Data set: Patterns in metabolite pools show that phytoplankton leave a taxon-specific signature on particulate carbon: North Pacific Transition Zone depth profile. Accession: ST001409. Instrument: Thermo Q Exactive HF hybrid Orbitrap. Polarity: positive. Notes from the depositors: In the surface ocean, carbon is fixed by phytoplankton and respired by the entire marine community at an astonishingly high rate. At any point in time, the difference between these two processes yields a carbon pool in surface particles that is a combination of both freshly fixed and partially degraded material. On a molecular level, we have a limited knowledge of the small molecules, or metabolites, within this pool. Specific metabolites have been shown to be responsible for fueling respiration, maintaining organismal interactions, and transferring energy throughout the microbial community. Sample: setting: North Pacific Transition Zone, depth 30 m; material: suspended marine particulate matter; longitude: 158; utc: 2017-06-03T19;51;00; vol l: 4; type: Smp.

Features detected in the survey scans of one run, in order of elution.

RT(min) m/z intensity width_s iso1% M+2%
10.02 135.192 2.0e5 11 - -
10.02 102.092 1.6e5 17 - -
10.07 223.064 4.1e5 25 - -
10.07 227.530 2.3e5 28 - -
10.08 88.022 2.9e5 11 - -
10.08 65.023 2.3e5 9 - -
10.10 165.058 2.8e5 11 - -
10.10 74.019 1.3e5 16 - -
10.10 63.064 1.2e5 9 - -
10.12 134.934 3.9e5 10 - -
10.12 227.526 2.2e5 13 - -
10.12 718.024 1.7e5 15 - -
10.12 80.050 1.4e5 58 - -
10.14 87.045 3.6e5 9 - -
10.14 172.116 1.5e5 23 - -
10.16 89.116 3.8e5 36 - -
10.16 147.114 3.1e5 6 - -
10.16 274.187 1.5e5 22 - -
10.17 88.040 1.3e5 5 - -
10.19 161.092 2.7e5 8 - -
10.19 174.113 2.3e5 10 - -
10.19 164.117 1.4e5 5 - -
10.19 147.100 1.3e5 17 - -
10.19 69.045 1.2e5 41 - -
10.20 170.093 9.8e4 8 - -
10.20 113.108 9.7e4 43 - -
10.20 229.064 8.5e4 7 - -
10.20 187.144 7.1e4 13 - -
10.22 720.020 9.5e4 31 - -
10.22 156.077 8.2e4 11 - -
10.22 319.150 7.7e4 6 - -
10.22 285.145 6.3e4 28 - -
10.22 75.056 5.1e4 28 - -
10.23 160.097 1.7e5 8 - -
10.23 182.094 1.6e5 6 - -
10.23 242.223 1.2e5 14 - -
10.23 239.139 9.7e4 32 - -
10.23 276.196 8.3e4 19 - -
10.23 100.113 7.8e4 13 - -
10.23 127.050 7.0e4 12 - -
